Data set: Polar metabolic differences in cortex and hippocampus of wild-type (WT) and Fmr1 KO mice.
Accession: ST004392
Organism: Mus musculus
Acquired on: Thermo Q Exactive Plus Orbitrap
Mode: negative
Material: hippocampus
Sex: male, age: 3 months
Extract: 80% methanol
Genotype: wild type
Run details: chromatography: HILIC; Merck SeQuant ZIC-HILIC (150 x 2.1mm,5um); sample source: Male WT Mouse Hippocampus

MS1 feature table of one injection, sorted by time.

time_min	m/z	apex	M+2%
11.28	190.935	8.7e4	-
11.28	217.016	8.3e4	-
11.28	130.021	6.7e4	-
11.28	107.024	6.6e4	-
11.28	235.121	6.5e4	-
11.29	560.034	1.6e5	-
11.31	90.970	2.9e5	-
11.31	206.038	1.8e5	-
11.31	638.031	4.9e5	-
11.33	111.011	8.6e4	-
11.33	382.100	6.1e4	-
11.35	882.514	7.2e4	-
11.35	183.995	5.3e4	-
11.36	301.531	2.1e5	-
11.38	132.056	4.1e5	-
11.38	83.024	2.8e5	-
11.38	145.050	2.1e5	-
11.38	148.051	2.0e5	-
11.38	134.035	1.9e5	-
11.38	91.029	1.9e5	-
11.38	118.040	1.9e5	-
11.38	318.512	1.8e5	-
11.38	484.049	1.5e5	-
11.38	150.066	1.0e5	-
11.38	108.019	8.9e4	-
11.38	187.061	8.2e4	-
11.38	111.019	7.4e4	-
11.38	173.046	7.1e4	-
11.38	110.035	6.8e4	-
11.40	231.031	4.1e5	-
11.40	216.135	1.3e5	-
11.40	262.006	1.0e5	-
11.40	191.047	7.2e4	-
11.43	399.010	1.7e5	-
11.43	187.024	1.3e5	-
11.43	190.991	6.3e4	-
11.43	254.981	9.4e4	-
11.45	302.033	4.9e4	-
11.50	432.126	2.3e5	-
11.50	922.527	1.7e5	-
